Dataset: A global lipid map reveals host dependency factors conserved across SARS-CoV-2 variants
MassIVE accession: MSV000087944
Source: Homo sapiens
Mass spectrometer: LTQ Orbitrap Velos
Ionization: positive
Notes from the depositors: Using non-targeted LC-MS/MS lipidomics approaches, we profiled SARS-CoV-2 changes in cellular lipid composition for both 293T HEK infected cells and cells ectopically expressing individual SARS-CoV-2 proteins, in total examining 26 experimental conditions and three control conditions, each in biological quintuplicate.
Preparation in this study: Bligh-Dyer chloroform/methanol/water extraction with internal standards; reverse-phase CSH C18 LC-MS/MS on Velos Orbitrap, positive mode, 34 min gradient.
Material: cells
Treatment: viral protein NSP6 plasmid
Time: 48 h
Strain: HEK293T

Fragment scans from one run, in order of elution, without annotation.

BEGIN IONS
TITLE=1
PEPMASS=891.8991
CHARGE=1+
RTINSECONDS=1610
268.3011 7
338.3071 15
341.3539 100
342.3571 4
605.6007 71
606.6041 6
END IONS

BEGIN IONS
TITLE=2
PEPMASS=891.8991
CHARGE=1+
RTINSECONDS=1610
341.6955 100
605.6243 53
606.2557 63
END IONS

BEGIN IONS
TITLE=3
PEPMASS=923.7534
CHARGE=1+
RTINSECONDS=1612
467.3922 11
474.6827 12
514.7549 18
574.6813 10
579.6485 35
595.7786 13
600.6969 16
625.7184 11
627.8954 20
629.7394 20
631.7831 14
636.7214 13
637.7004 11
641.6996 45
645.8003 11
666.6966 14
667.7128 14
671.7216 26
740.6823 14
760.7914 13
773.9666 16
783.6196 13
801.0432 12
807.8135 28
835.9600 11
836.7051 20
837.8161 10
841.6959 13
850.0020 16
863.8604 27
864.8019 87
865.7543 21
880.9415 17
893.7138 15
905.9384 100
906.9048 14
END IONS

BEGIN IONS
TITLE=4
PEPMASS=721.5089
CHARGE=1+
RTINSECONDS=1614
184.1025 100
203.0752 10
306.1915 9
340.3531 16
364.4424 27
366.4326 24
381.4481 26
382.3378 23
386.4606 14
397.3795 16
437.3001 14
439.3337 20
463.3268 23
547.4621 13
561.7969 14
581.3007 11
595.3506 11
607.8101 9
623.6749 26
625.7657 11
633.4663 9
636.4878 18
638.6934 24
639.6960 27
649.5483 11
651.7151 12
653.2448 32
658.7722 15
660.9213 23
661.7559 18
662.5865 11
663.5065 55
685.7914 22
702.9888 51
703.7440 68
704.9081 17
END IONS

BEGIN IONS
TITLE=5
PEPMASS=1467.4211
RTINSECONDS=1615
463.2977 12
589.6079 12
590.7183 12
599.2628 12
604.4862 9
617.6227 41
721.5978 24
760.7069 14
847.5726 23
848.8295 22
850.5100 20
863.5789 100
864.8424 55
865.6998 16
873.4617 12
875.5513 42
876.4237 29
877.3463 58
878.4860 28
890.5166 47
902.6920 8
1056.9504 19
1083.1266 13
1165.1019 13
1185.6110 13
1213.6184 24
1378.3066 12
1395.3741 15
1409.1515 13
1411.3744 19
1417.1393 13
1422.1617 9
1431.4423 19
1449.2588 94
1450.2833 90
1451.1426 16
END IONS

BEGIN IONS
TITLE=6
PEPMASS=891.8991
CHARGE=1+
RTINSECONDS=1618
268.3015 7
338.3075 15
341.3544 100
605.6015 71
END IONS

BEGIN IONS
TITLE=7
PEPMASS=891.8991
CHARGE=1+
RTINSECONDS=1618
341.6793 100
605.7469 86
606.3604 30
END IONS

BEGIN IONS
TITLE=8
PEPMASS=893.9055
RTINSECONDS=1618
605.7728 25
606.9537 100
607.7593 13
END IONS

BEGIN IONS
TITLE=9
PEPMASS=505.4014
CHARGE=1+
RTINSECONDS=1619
237.1773 7
253.0825 37
284.9428 6
297.1837 7
329.7943 7
337.0500 7
350.8632 7
375.3471 5
377.3149 7
378.2151 9
387.3978 13
389.4258 6
399.8539 5
401.2360 6
407.0724 7
409.2305 6
417.0399 20
418.7952 6
419.9903 5
423.3331 15
432.2844 8
433.5249 5
434.4323 5
437.2975 18
441.5202 4
444.8779 15
447.2519 36
461.0864 7
469.7612 13
477.2995 5
481.1986 6
486.6906 13
487.5572 100
488.5403 22
495.4565 6
496.8765 14
END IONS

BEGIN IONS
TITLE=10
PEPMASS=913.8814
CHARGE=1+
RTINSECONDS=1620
341.4099 68
627.6811 100
840.9813 44
895.9680 35
897.0872 36
END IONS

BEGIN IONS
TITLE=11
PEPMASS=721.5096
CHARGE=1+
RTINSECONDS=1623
184.0436 100
185.0865 8
251.1541 6
320.2699 13
328.1892 6
338.3052 9
362.2316 16
364.3663 25
365.3793 30
371.3001 8
382.3434 19
397.3067 37
442.4226 12
471.4316 8
496.3757 6
535.3630 20
539.6736 7
540.4399 12
577.5948 8
583.4623 8
591.5332 6
595.4808 9
597.6752 15
623.6104 15
636.5458 13
638.6762 18
639.4271 19
652.9835 18
653.7873 7
660.9828 15
661.6490 26
663.5280 54
689.6954 7
702.7101 77
703.6237 69
704.7547 8
END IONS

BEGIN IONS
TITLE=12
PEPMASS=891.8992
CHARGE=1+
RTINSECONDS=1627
268.3014 7
338.3074 15
341.3542 100
342.3574 4
605.6012 72
606.6044 6
END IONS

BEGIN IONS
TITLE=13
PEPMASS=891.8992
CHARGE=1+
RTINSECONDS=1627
341.7085 100
605.6181 54
606.2620 64
END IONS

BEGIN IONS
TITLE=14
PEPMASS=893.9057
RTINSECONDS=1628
341.4151 32
342.3901 25
605.7029 24
606.8812 100
607.6783 15
END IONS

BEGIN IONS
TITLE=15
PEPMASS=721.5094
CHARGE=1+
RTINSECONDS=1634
184.0611 100
185.1777 18
313.2967 17
365.8829 13
393.4207 9
397.4797 35
435.5229 23
437.0284 13
439.5011 8
449.4736 16
452.5101 15
464.4341 15
496.3633 12
519.7341 11
554.5942 18
577.6370 28
579.6226 9
588.4283 11
597.7651 9
611.3455 10
633.6147 29
636.4741 37
638.5754 21
650.6135 10
653.8184 16
661.0215 19
662.0049 16
663.1276 21
663.7719 36
675.3978 8
685.0222 15
685.9974 19
698.5177 28
702.8828 62
703.7672 86
704.7459 15
END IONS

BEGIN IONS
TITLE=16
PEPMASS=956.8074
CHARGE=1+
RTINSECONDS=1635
321.3181 8
478.4464 44
496.5341 13
590.8373 11
601.6462 9
615.6586 9
625.7274 14
657.6669 100
658.7626 52
672.8268 17
673.6710 28
674.6106 7
675.7134 11
679.7598 6
690.7377 6
692.5623 19
699.7721 17
700.7701 24
718.7286 44
746.9852 8
752.6147 7
774.0178 12
801.4714 6
842.6679 7
846.1751 6
868.8450 10
871.2293 12
872.0959 7
888.7755 7
896.8981 34
897.8399 17
910.7852 34
915.3806 11
938.1158 24
938.9988 61
939.9678 7
END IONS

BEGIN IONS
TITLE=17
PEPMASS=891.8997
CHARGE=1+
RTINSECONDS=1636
268.3013 6
338.3073 13
341.3542 100
605.6011 74
891.9001 5
END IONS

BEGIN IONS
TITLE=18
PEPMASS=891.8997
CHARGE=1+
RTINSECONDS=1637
341.6800 100
605.7067 75
606.3194 40
END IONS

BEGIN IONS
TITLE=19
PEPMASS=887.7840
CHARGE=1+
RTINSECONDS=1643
91.9354 18
118.9431 17
175.2165 17
184.0741 100
205.1647 18
221.7526 18
266.2998 17
299.2585 17
324.0283 21
334.2786 21
337.3229 57
342.6501 20
342.9434 18
601.5658 29
648.5455 19
683.0315 21
787.5854 21
827.7097 20
877.7535 21
END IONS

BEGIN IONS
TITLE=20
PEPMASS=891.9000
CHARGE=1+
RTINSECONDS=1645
268.3325 6
605.7025 100
606.3098 49
END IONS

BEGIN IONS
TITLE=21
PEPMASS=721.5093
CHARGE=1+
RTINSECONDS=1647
184.0191 100
185.2087 15
338.4173 15
364.4020 33
366.3751 11
382.4472 100
397.2710 19
423.4713 9
437.2683 11
438.3636 11
454.4366 8
463.5261 8
466.4901 11
520.5897 10
562.6473 10
570.8569 10
577.6138 11
578.6686 14
579.3643 11
580.4232 9
581.4171 9
597.5936 20
627.2568 10
633.4371 8
634.8560 18
636.6152 11
639.1022 8
653.4417 10
660.1091 12
660.8575 41
661.8280 44
663.2552 27
663.9862 9
702.6418 30
703.7305 69
704.7108 12
END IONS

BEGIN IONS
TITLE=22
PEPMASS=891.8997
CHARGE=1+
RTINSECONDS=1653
268.3012 6
338.3071 13
341.3541 100
605.6009 74
891.9003 5
END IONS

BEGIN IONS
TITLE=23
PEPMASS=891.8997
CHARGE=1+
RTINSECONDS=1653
341.7161 100
605.7692 81
606.3804 35
END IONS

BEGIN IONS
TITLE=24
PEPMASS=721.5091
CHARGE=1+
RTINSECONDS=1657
184.1106 90
184.9969 10
324.3022 10
340.4095 10
357.1825 13
364.4207 14
365.3494 15
369.2604 15
382.3707 77
397.3050 37
423.3844 19
436.2322 15
465.2510 17
479.3704 12
486.8906 12
533.5568 12
535.5211 18
539.0128 10
575.5735 10
609.6150 11
634.7170 26
639.2003 19
639.8126 14
649.4640 11
651.7728 16
653.4026 35
660.6786 32
661.6559 43
662.7231 12
663.5483 69
685.0399 17
693.0020 12
693.7594 10
702.7978 32
703.7112 100
704.7309 12
END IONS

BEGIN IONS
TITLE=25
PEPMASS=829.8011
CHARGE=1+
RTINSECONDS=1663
523.6243 67
524.2569 40
569.8047 18
570.7271 100
571.4547 29
812.8404 10
END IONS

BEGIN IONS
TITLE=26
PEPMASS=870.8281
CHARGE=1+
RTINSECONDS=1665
249.9331 8
321.2617 6
331.2355 20
441.4702 10
515.7391 24
517.7753 13
532.6859 6
538.5818 7
551.6616 19
559.8312 15
569.6165 30
578.4076 30
585.4979 41
587.1215 31
588.7890 20
597.7537 26
598.6244 30
613.7189 58
614.4611 21
620.6419 17
629.7792 6
634.5694 45
642.1624 13
685.8918 29
711.4196 9
811.1639 19
812.8250 49
814.9510 13
853.1685 100
END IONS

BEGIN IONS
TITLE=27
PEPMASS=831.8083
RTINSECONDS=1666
523.5301 9
524.5406 26
525.5287 16
570.6466 36
571.5914 100
572.5944 82
813.8060 7
814.8732 6
END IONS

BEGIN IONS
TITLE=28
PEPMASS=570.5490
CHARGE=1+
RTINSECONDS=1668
121.0710 5
123.0907 5
135.0726 14
137.0706 6
149.0955 9
172.2060 4
207.1629 5
225.1756 54
254.3054 25
272.2881 100
299.2683 13
328.3639 14
496.5569 10
END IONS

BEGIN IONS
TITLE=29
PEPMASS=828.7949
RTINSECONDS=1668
523.6062 26
545.6134 34
546.6030 11
549.6313 7
568.9335 8
569.7204 100
571.6132 51
572.5952 20
573.5974 12
574.6082 4
577.6666 6
599.6146 44
600.6049 16
END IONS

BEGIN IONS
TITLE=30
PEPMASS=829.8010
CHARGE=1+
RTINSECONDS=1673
523.4933 15
524.4974 24
570.6086 64
571.5766 100
572.4902 5
573.5125 6
813.8312 5
END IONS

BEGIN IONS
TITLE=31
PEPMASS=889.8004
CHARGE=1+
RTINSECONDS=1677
339.3593 5
575.4943 8
576.5943 13
589.5730 54
590.5861 100
592.6949 7
601.5900 5
602.5807 7
603.5906 25
604.5859 39
617.6105 7
618.5974 12
872.7230 38
END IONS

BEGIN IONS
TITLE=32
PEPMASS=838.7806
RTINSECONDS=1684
524.5802 4
525.6755 5
535.5341 5
536.6721 10
537.5983 18
538.5787 48
539.5432 27
549.5467 5
550.6070 15
551.6056 30
552.6347 34
553.6169 21
563.6662 32
564.5947 100
565.6000 86
566.6441 11
567.6353 8
577.6782 13
578.6496 39
579.5989 29
583.5975 6
591.5762 4
592.6382 17
593.7349 15
778.5825 6
779.7480 5
820.8943 12
821.8660 12
END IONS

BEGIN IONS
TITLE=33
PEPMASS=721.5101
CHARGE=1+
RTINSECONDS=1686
184.1050 18
351.2603 100
352.2719 86
353.3696 22
639.0545 4
661.6253 6
663.4381 7
702.7683 9
703.8223 25
704.6575 5
END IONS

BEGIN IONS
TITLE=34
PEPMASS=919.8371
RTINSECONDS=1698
341.4174 44
591.7072 4
613.6831 23
621.6662 5
623.6639 5
625.7814 6
627.7659 11
633.7280 100
635.6379 38
637.5734 13
641.7449 5
649.6863 33
650.9021 7
651.6765 9
653.6938 5
663.7405 19
787.8218 6
901.3884 5
END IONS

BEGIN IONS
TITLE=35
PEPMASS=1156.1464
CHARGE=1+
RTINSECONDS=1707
605.5444 58
606.1902 100
1138.2091 11
END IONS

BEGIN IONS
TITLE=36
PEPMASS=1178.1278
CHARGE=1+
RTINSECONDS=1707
130.9040 6
130.9410 1
130.9784 1
131.0154 5
131.0525 1
131.1268 2
840.8305 1
1160.1199 1
1178.1294 100
END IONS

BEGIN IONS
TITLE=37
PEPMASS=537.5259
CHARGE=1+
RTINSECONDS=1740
113.1554 10
123.1608 10
127.0588 17
137.1410 7
141.1335 22
151.0659 5
155.1642 22
183.2233 11
225.2677 41
239.2307 18
257.3003 7
263.2870 25
281.2583 100
282.2816 5
297.3408 36
299.3229 10
309.3250 7
504.2500 4
519.5170 10
520.2800 7
END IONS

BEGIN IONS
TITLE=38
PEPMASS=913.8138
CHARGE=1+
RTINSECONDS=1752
599.5962 8
600.5866 18
601.5941 16
602.6323 9
603.6141 4
605.6061 5
606.6471 13
607.6589 9
608.6447 6
627.6546 40
628.6281 100
629.6236 76
630.6313 41
631.6252 20
655.6756 8
656.6558 24
657.6515 16
END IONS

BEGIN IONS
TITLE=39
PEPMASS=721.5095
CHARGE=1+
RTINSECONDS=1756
184.0556 71
187.9910 10
198.0623 13
225.2502 13
263.1833 14
343.3271 14
357.3920 12
377.1713 13
397.4198 35
437.2911 21
451.2355 11
464.3323 11
469.2671 18
483.3818 18
531.6990 11
554.3928 15
557.2176 11
575.5532 15
581.1216 17
589.8788 18
609.7289 13
623.5489 11
636.1728 37
637.8442 18
639.2997 44
646.8219 15
649.6021 14
660.7656 10
661.5390 34
663.7156 50
664.4734 20
677.0479 20
677.6976 16
678.6837 50
702.6994 100
703.6791 97
END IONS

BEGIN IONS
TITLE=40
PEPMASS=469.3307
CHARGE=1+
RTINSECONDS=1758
329.1995 100
387.1776 6
409.3654 6
411.2801 17
450.4861 5
451.3908 11
END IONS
